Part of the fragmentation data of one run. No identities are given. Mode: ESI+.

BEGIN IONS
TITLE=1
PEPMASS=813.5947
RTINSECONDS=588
175.134 301
186.124 611
337.107 472
389.257 503
447.295 426
505.342 999
563.385 434
621.428 447
679.469 452
738.519 231
END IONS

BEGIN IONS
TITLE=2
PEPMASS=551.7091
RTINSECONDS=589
99.084 44
174.075 45
175.070 60
232.116 59
307.110 93
365.138 47
505.350 48
549.341 67
551.711 999
END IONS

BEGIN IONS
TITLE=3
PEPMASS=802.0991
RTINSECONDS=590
117.092 660
175.135 588
186.125 458
389.254 801
447.297 999
505.342 810
563.382 690
621.425 733
679.464 559
800.541 944
END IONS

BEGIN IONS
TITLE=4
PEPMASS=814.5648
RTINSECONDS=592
117.093 134
175.136 79
186.125 145
337.106 129
389.253 125
447.294 125
505.339 128
621.421 83
679.471 92
814.562 999
END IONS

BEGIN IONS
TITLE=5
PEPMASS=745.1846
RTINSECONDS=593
117.089 49
174.076 46
467.311 44
745.183 999
END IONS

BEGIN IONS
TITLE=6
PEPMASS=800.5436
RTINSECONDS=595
117.091 172
175.134 154
505.337 256
621.418 171
679.472 168
744.849 164
745.189 328
745.521 237
745.857 158
800.544 999
END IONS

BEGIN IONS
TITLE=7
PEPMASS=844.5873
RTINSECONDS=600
117.093 15
175.133 13
215.144 15
389.254 15
447.300 16
505.348 15
563.385 16
621.421 18
679.463 13
844.587 999
END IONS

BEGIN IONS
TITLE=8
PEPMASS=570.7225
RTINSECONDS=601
174.073 72
175.069 26
207.022 22
261.140 25
307.111 20
365.148 27
447.292 28
505.338 19
568.506 20
570.722 999
END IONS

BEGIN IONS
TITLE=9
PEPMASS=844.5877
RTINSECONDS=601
175.138 12
186.128 21
337.111 12
389.252 16
447.293 12
505.340 14
563.384 22
621.423 14
679.472 15
844.586 999
END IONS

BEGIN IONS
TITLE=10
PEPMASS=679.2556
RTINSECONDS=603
337.108 496
338.108 92
365.140 999
366.143 240
677.417 82
END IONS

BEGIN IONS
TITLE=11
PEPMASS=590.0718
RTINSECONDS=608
232.121 28
588.385 29
590.068 999
END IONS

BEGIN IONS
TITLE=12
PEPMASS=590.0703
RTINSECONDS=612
174.072 23
203.095 11
232.115 12
251.060 10
262.138 12
307.103 12
331.208 11
505.346 12
563.386 13
590.068 999
END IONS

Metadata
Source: Homo sapiens
Instrument: maXis
Preparation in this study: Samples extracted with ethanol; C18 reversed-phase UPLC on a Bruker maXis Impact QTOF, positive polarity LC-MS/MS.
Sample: clinical group: healthy late preterm infant; method: C18 RP-UPLC maXis Impact positive mode; material: skin swab
Repository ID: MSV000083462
